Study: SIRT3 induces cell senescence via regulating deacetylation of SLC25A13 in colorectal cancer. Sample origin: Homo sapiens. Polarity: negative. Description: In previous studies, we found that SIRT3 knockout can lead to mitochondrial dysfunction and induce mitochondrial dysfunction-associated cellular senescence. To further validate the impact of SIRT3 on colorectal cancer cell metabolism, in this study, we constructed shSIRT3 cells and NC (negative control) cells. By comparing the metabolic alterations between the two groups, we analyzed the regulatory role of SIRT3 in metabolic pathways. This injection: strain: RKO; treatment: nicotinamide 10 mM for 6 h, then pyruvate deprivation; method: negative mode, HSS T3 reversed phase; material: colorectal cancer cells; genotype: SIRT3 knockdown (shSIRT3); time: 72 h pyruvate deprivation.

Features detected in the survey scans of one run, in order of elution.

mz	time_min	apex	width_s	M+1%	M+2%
653.1372	2.08	3.5e5	7	-	-
483.0326	2.08	3.2e5	7	-	-
394.9630	2.08	2.9e5	14	-	-
76.5189	2.08	2.4e5	14	-	-
305.0853	2.08	2.1e5	13	-	-
413.0345	2.08	2.0e5	17	-	-
369.0705	2.08	2.0e5	13	-	-
426.9735	2.08	1.8e5	13	-	-
366.0305	2.08	1.7e5	6	-	-
231.0609	2.10	1.9e6	10	10	-
935.1370	2.10	5.3e5	10	37	-
450.9973	2.10	5.0e5	13	-	-
430.9393	2.10	2.7e5	9	46	55
362.8739	2.10	2.6e5	38	-	-
254.0770	2.10	2.2e5	6	-	-
223.8988	2.12	1.9e5	20	-	-
335.0639	2.12	1.7e5	18	-	-
261.0716	2.13	5.1e5	14	-	-
232.9300	2.13	3.0e5	43	-	-
187.8593	2.15	2.0e6	39	-	-
189.8564	2.15	1.3e6	33	-	-
204.0862	2.15	4.9e5	26	-	-
258.9147	2.15	4.0e5	28	-	-
141.8662	2.15	2.9e5	16	-	-
136.9079	2.15	2.5e5	32	-	-
439.0946	2.15	1.9e5	10	-	-
194.9227	2.17	3.0e5	28	-	-
187.8718	2.17	2.9e5	21	-	-
336.0588	2.17	2.4e5	12	-	-
154.9265	2.17	2.4e5	23	-	-
352.8524	2.17	2.2e5	16	-	-
143.8633	2.17	1.8e5	23	-	-
78.9572	2.18	2.2e6	7	-	-
207.8352	2.18	1.9e6	21	-	-
209.8323	2.18	7.4e5	14	-	-
227.8930	2.18	4.4e5	41	-	-
193.8140	2.18	3.9e5	11	-	-
307.8548	2.18	3.7e5	27	-	-
161.8739	2.18	2.4e5	10	-	-
191.8534	2.18	2.1e5	10	-	-
179.8402	2.18	1.9e5	11	-	-
205.8381	2.20	2.0e6	17	-	-
215.8670	2.20	1.3e6	24	-	-
217.8641	2.20	7.7e5	25	-	-
214.8785	2.20	3.9e5	15	-	-
159.8583	2.20	3.2e5	27	-	-
219.8612	2.20	2.1e5	19	-	-
177.8431	2.20	2.0e5	15	-	-
201.8005	2.21	7.5e5	11	-	-
257.8179	2.21	3.6e5	16	-	-
207.9171	2.21	3.4e5	38	-	-
189.8689	2.21	2.4e5	13	-	-
199.8978	2.21	2.4e5	46	-	-
225.8959	2.23	1.1e6	59	-	-
180.8979	2.23	8.4e5	79	-	-
197.9008	2.23	7.1e5	46	-	-
221.9014	2.23	5.3e5	44	-	-
222.8284	2.23	3.4e5	16	-	-
696.0407	2.23	2.7e5	31	-	-
90.9316	2.23	2.6e5	38	-	-
404.1293	2.23	1.9e5	8	-	-
686.0118	2.23	1.8e5	27	-	-
518.0830	2.25	1.1e6	28	20	-
606.0208	2.25	3.0e5	6	-	-
630.0580	2.25	3.0e5	15	-	-
502.0888	2.25	2.3e5	12	-	-
136.0264	2.26	1.3e6	5	-	-
135.0221	2.26	3.9e5	10	-	-
241.8907	2.26	3.0e5	39	-	-
224.8255	2.26	2.8e5	23	-	-
129.9739	2.28	3.6e5	34	-	-
255.8209	2.28	3.3e5	27	-	-
414.0417	2.28	2.6e5	13	-	-
145.0851	2.28	1.8e5	14	-	-
146.9641	2.30	9.3e5	65	-	-
338.9186	2.30	2.5e5	23	-	-
271.0050	2.31	7.2e5	30	-	-
260.9761	2.31	2.7e5	13	-	-
194.9853	2.31	2.5e5	14	-	-
205.9344	2.33	2.0e5	34	-	-
501.9102	2.33	1.8e5	10	-	-
121.0276	2.35	1.5e6	22	-	-
135.0241	2.35	9.0e5	15	-	-
133.0487	2.35	2.6e5	27	-	-
289.9357	2.35	2.1e5	9	-	-
347.9398	2.36	4.2e5	29	-	-
134.9796	2.36	4.1e5	10	-	-
393.9449	2.36	2.2e5	12	-	-
109.0388	2.36	2.1e5	42	-	-
422.0858	2.36	2.0e5	27	-	-
211.8725	2.36	1.8e5	7	-	-
134.0453	2.38	1.7e6	23	-	-
192.9882	2.38	7.3e5	29	-	-
348.9474	2.38	6.1e5	30	-	-
315.9289	2.38	3.4e5	28	-	-
232.0813	2.38	3.1e5	32	-	-
111.0068	2.40	3.4e5	13	-	-
156.0284	2.40	2.2e5	55	-	-
204.0509	2.40	1.9e5	10	-	-
150.0402	2.41	9.4e5	34	-	-
220.0073	2.41	3.6e5	26	-	-
89.0254	2.41	2.4e5	13	-	-
197.8882	2.41	2.4e5	11	-	-
96.8362	2.44	4.7e5	9	-	-
764.0913	2.44	3.5e5	19	-	-
254.9889	2.44	2.6e5	20	-	-
115.0130	2.44	1.9e5	21	-	-
182.8950	2.46	3.0e5	72	-	-
222.0618	2.46	3.0e5	22	-	-
101.0225	2.48	1.9e6	5	-	-
302.9421	2.48	3.3e5	31	-	-
397.8873	2.48	2.4e5	29	-	-
272.9320	2.48	2.3e5	15	-	-
289.8788	2.48	1.7e5	16	-	-
135.0249	2.49	1.5e6	4	-	-
128.0282	2.49	2.3e5	6	-	-
238.9506	2.49	2.1e5	5	-	-
236.9282	2.49	1.7e5	18	-	-
344.0129	2.49	1.7e5	17	-	-
695.9674	2.51	6.2e5	78	29	58
300.9013	2.51	2.7e5	21	-	-
202.0706	2.51	2.0e5	13	-	-
789.0328	2.51	1.7e5	11	-	-
318.0750	2.53	1.3e6	28	-	-
292.8698	2.53	1.0e6	26	-	-
233.0067	2.53	6.2e5	25	-	-
297.8685	2.53	4.0e5	24	-	-
644.0263	2.53	3.4e5	70	-	-
145.0851	2.53	2.4e5	6	-	-
305.9004	2.53	2.2e5	4	-	-
286.8802	2.53	2.1e5	27	-	-
274.9284	2.53	1.8e5	8	-	-
228.9223	2.53	1.8e5	20	-	-
275.9579	2.54	8.8e5	25	-	-
282.9606	2.54	8.3e5	26	-	-
224.9257	2.54	6.4e5	29	-	-
96.8359	2.54	6.2e5	5	-	-
298.9044	2.54	4.5e5	17	-	-
232.9592	2.54	2.4e5	4	-	-
218.9911	2.54	2.3e5	24	-	-
301.9057	2.54	2.3e5	15	-	-
173.0032	2.56	1.6e6	24	-	-
254.8960	2.56	4.0e5	16	-	-
251.9575	2.56	3.8e5	26	-	-
129.0306	2.56	3.0e5	8	-	-
286.9222	2.56	3.0e5	15	-	-
226.9266	2.56	3.0e5	22	-	-
262.8996	2.56	2.5e5	4	-	-
96.0184	2.56	2.1e5	12	-	-
374.9887	2.56	1.8e5	13	-	-
326.0902	2.56	1.8e5	4	-	-
196.0211	2.58	2.1e6	19	8	-
101.0225	2.58	2.0e6	13	-	-
279.9524	2.58	1.9e6	27	-	-
185.9922	2.58	1.3e6	17	-	-
272.9566	2.58	1.2e6	19	-	-
659.9871	2.58	9.7e5	88	-	-
135.0793	2.58	8.3e5	21	-	-
381.9411	2.58	5.9e5	10	-	-
253.9068	2.58	5.5e5	19	-	-
383.9382	2.58	4.5e5	8	-	-
319.9921	2.58	4.3e5	10	-	-
118.0279	2.58	3.6e5	8	-	-
309.9881	2.58	3.1e5	8	-	-
255.9039	2.58	3.1e5	15	-	-
157.0488	2.58	2.9e5	126	-	-
280.9257	2.58	2.9e5	14	-	-
139.0241	2.58	2.8e5	8	-	-
357.0012	2.58	2.8e5	14	-	-
354.0417	2.58	2.7e5	17	-	-
345.9646	2.58	2.7e5	8	-	-
150.0165	2.58	2.7e5	16	-	-
260.9027	2.58	2.6e5	26	-	-
90.9904	2.58	2.5e5	7	-	-
326.9879	2.58	2.3e5	10	-	-
365.9905	2.58	2.2e5	11	-	-
401.9670	2.58	2.2e5	5	-	-
798.0294	2.58	2.1e5	15	-	-
316.9837	2.58	2.1e5	10	-	-
319.0786	2.58	2.0e5	20	-	-
279.0586	2.59	1.5e6	10	14	-
227.9586	2.59	1.2e6	14	-	-
151.0243	2.59	1.2e6	18	-	-
632.5273	2.59	8.4e5	46	-	-
167.0193	2.59	8.4e5	23	-	-
273.9646	2.59	8.1e5	17	-	-
134.0214	2.59	6.9e5	18	-	-
217.9298	2.59	6.8e5	13	-	-
185.0298	2.59	5.0e5	10	-	-
257.0767	2.59	4.9e5	10	-	-
124.0134	2.59	4.8e5	13	-	-
262.9278	2.59	4.8e5	19	-	-
362.9894	2.59	4.0e5	12	-	-
694.9596	2.59	3.8e5	72	-	-
247.9929	2.59	3.7e5	12	-	-
197.0300	2.59	3.2e5	8	-	-
275.0258	2.59	3.0e5	9	-	-
363.9972	2.59	2.8e5	12	-	-
244.9615	2.59	2.5e5	17	-	-
551.1348	2.59	2.4e5	7	-	-
358.9950	2.59	2.3e5	7	-	-
312.9962	2.59	2.1e5	4	-	-
126.0179	2.59	1.9e5	7	-	-
257.9921	2.59	1.9e5	8	-	-
108.0184	2.59	1.8e5	7	-	-
384.9710	2.59	1.8e5	9	-	-
244.0450	2.59	1.7e5	9	-	-
286.0546	2.61	1.1e6	15	-	-
280.9606	2.61	9.7e5	27	-	-
252.8989	2.61	6.6e5	14	-	-
226.0108	2.61	5.9e5	17	-	-
268.9621	2.61	5.2e5	20	-	-
289.0666	2.61	4.2e5	13	-	-
187.9893	2.61	4.1e5	26	-	-
269.9236	2.61	3.4e5	30	-	-
656.9881	2.61	2.4e5	47	-	-
411.9959	2.61	2.2e5	5	-	-
346.9724	2.61	2.1e5	7	-	-
297.9630	2.61	1.9e5	10	-	-
229.9590	2.61	1.8e5	10	-	-
321.9875	2.61	1.7e5	6	-	-
325.9577	2.63	1.4e6	26	-	-
213.0113	2.63	9.9e5	17	-	-
198.0252	2.63	8.3e5	23	-	-
293.0506	2.63	3.9e5	21	-	-
251.0409	2.63	3.3e5	14	-	-
270.9316	2.63	2.9e5	9	-	-
284.9561	2.63	2.9e5	28	-	-
164.0102	2.63	2.6e5	16	-	-
488.4881	2.63	2.4e5	5	-	-
315.8944	2.63	2.2e5	15	-	-
231.0972	2.63	2.1e5	6	-	-
271.0687	2.63	2.1e5	7	-	-
292.0694	2.63	1.9e5	5	-	-
321.9633	2.64	7.5e5	26	-	-
96.8359	2.64	5.7e5	6	-	-
134.0214	2.64	5.6e5	5	-	-
236.9549	2.64	5.1e5	28	-	-
372.9935	2.64	3.7e5	27	-	-
190.9644	2.64	3.7e5	20	-	-
311.9347	2.64	2.1e5	30	-	-
220.0269	2.64	1.9e5	8	-	-
277.9571	2.64	1.8e5	12	-	-
182.9894	2.64	1.8e5	11	-	-
115.0018	2.66	1.9e6	14	-	-
170.0441	2.66	8.3e5	18	-	-
135.0363	2.66	6.0e5	20	-	-
284.9252	2.66	5.6e5	15	-	-
295.8714	2.66	3.5e5	27	-	-
192.9650	2.66	2.5e5	12	-	-
204.0205	2.66	2.2e5	28	-	-
83.0232	2.66	2.1e5	56	-	-
288.1188	2.69	3.3e5	11	-	-
727.9775	2.69	2.2e5	18	-	-
292.9303	2.69	1.9e5	11	-	-
162.8916	2.69	1.8e5	62	-	-
705.9964	2.71	1.4e6	105	26	28
302.0980	2.71	6.2e5	11	-	-
204.0320	2.71	3.0e5	17	-	-
252.9150	2.71	2.9e5	14	-	-
134.9796	2.71	2.3e5	5	-	-
134.0453	2.73	1.6e6	20	-	-
348.8577	2.73	5.0e5	23	-	-
726.9711	2.73	2.3e5	10	-	-
659.4854	2.73	1.8e5	9	-	-
199.8033	2.74	1.2e6	15	-	-
123.9445	2.74	6.1e5	129	-	-
307.8546	2.74	4.0e5	25	-	-
209.8323	2.74	3.5e5	8	-	-
233.9291	2.74	3.2e5	13	-	-
263.0428	2.74	3.2e5	28	-	-
352.8525	2.74	2.9e5	20	-	-
201.8004	2.74	2.5e5	18	-	-
224.9200	2.74	2.4e5	32	-	-
102.9468	2.74	2.3e5	27	-	-
179.9346	2.74	1.9e5	19	-	-
223.8987	2.74	1.7e5	35	-	-
195.8092	2.76	1.9e6	15	-	-
103.9183	2.76	7.9e5	61	-	-
168.0648	2.76	6.4e5	11	-	-
224.8254	2.76	2.8e5	16	-	-
222.8284	2.76	2.6e5	18	-	-
196.8927	2.76	2.2e5	12	-	-
229.9358	2.76	2.1e5	41	-	-
299.9177	2.76	1.9e5	22	-	-
660.9881	2.78	2.6e5	54	-	-
309.8552	2.78	1.9e5	12	-	-
336.8573	2.78	1.8e5	31	-	-
384.0310	2.78	1.8e5	21	-	-
161.8739	2.79	2.6e5	27	-	-
296.0796	2.81	5.3e5	33	-	-
362.8738	2.81	3.7e5	37	-	-
566.0492	2.81	2.6e5	39	-	-
96.8360	2.84	3.1e5	10	-	-
690.0230	2.84	1.9e5	17	-	-
164.0560	2.86	1.4e6	11	9	-
141.8662	2.86	4.0e5	26	-	-
189.8564	2.88	2.0e6	24	-	-
565.0453	2.88	1.2e6	81	-	-
221.9013	2.88	5.2e5	74	-	-
143.8633	2.88	2.4e5	27	-	-
172.8661	2.88	2.4e5	37	-	-
292.9246	2.88	2.1e5	20	-	-
279.8566	2.88	1.9e5	16	-	-
290.0869	2.88	1.9e5	26	-	-
159.8768	2.89	4.2e5	25	-	-
290.9277	2.89	2.4e5	16	-	-
241.8828	2.89	2.4e5	19	-	-
170.8690	2.91	3.4e5	33	-	-
348.0421	2.91	3.1e5	16	-	-
364.0806	2.93	1.1e6	14	16	-
185.8640	2.93	2.1e5	20	-	-
392.9435	2.93	2.1e5	33	-	-
275.0087	2.94	8.3e5	34	-	-
261.9405	2.94	4.4e5	19	-	-
197.8882	2.94	3.4e5	34	-	-
216.8754	2.94	3.1e5	22	-	-
258.9146	2.94	3.1e5	34	-	-
228.0500	2.94	2.6e5	12	-	-
233.9453	2.94	2.1e5	19	-	-
251.9117	2.94	2.1e5	19	-	-
141.9107	2.94	1.8e5	37	-	-
304.0322	2.94	1.7e5	16	-	-
307.0323	2.96	1.3e6	37	11	-
103.9183	2.96	9.2e5	37	-	-
206.9137	2.96	5.7e5	19	-	-
606.0206	2.96	4.1e5	14	-	-
201.9953	2.96	3.2e5	19	-	-
655.0635	2.98	2.8e5	58	-	-
208.9106	2.98	2.4e5	19	-	-
352.4944	2.98	1.9e5	26	-	-
282.9778	2.99	1.8e5	14	-	-
216.9426	3.01	8.2e5	20	-	-
606.1120	3.01	5.0e5	82	18	-
191.8534	3.01	3.5e5	23	-	-
208.0270	3.01	3.3e5	16	-	-
158.8449	3.01	2.5e5	22	-	-
255.9588	3.01	2.2e5	29	-	-
174.9762	3.01	2.1e5	20	-	-
347.0294	3.01	2.0e5	17	-	-
302.0319	3.03	3.9e5	18	-	-
257.9461	3.03	2.9e5	18	-	-
105.9340	3.03	2.5e5	47	-	-
78.9571	3.04	1.1e6	5	-	-
99.0069	3.04	7.7e5	127	-	-
185.0051	3.04	3.4e5	20	-	-
96.8359	3.04	3.0e5	6	-	-
134.0453	3.08	1.7e6	17	-	-
119.0216	3.08	1.9e5	17	-	-
121.0276	3.09	1.4e6	6	-	-
361.0876	3.09	8.0e5	10	20	-
231.0972	3.09	5.2e5	16	-	-
248.9206	3.11	2.8e5	39	-	-
78.9572	3.13	1.1e6	22	-	-
188.0548	3.13	1.0e6	15	-	-
633.0310	3.14	1.4e6	65	42	17
604.0550	3.14	3.1e5	52	-	-
700.9942	3.14	2.6e5	45	-	-
278.0165	3.16	7.8e5	34	-	-
468.1273	3.16	2.2e5	24	-	-
274.0212	3.18	3.5e5	26	-	-
633.5326	3.19	6.5e5	55	90	-
438.1168	3.19	4.9e5	23	22	-
293.0066	3.19	4.7e5	28	-	-
280.0123	3.19	3.5e5	31	-	-
104.9261	3.19	2.2e5	44	-	-
131.0888	3.19	1.9e5	15	-	-
147.0280	3.21	1.3e6	26	-	-
698.0747	3.21	5.1e5	19	68	-
360.0973	3.21	4.2e5	24	-	-
793.0861	3.21	4.1e5	32	42	37
606.0315	3.21	3.8e5	13	-	-
267.9841	3.21	3.5e5	24	-	-
337.0430	3.21	2.7e5	24	-	-
606.1379	3.21	2.5e5	41	-	-
174.0754	3.21	1.9e5	18	-	-
275.0195	3.21	1.9e5	16	-	-
704.9994	3.21	1.8e5	56	-	-
265.9876	3.23	1.1e6	31	-	-
411.0843	3.23	6.8e5	18	20	43
361.1055	3.23	6.6e5	15	-	-
656.0717	3.23	5.9e5	73	-	-
622.0658	3.23	3.0e5	42	-	-
230.0107	3.23	2.5e5	25	-	-
491.1920	3.23	2.4e5	8	-	-
402.1083	3.23	2.2e5	12	-	-
151.5191	3.23	2.0e5	51	-	-
355.0731	3.23	1.9e5	13	-	-
162.0754	3.23	1.8e5	13	-	-
791.0849	3.24	8.8e5	29	-	-
363.1058	3.24	8.6e5	16	15	46
406.1028	3.24	8.4e5	14	22	-
321.0138	3.24	8.2e5	32	-	-
317.0194	3.24	8.1e5	28	-	-
640.0766	3.24	3.2e5	45	-	-
306.9907	3.24	2.9e5	33	-	-
344.0036	3.24	2.6e5	28	-	-
433.9464	3.24	1.8e5	18	-	-
127.0130	3.26	1.7e6	43	-	-
473.0718	3.26	1.2e6	11	37	-
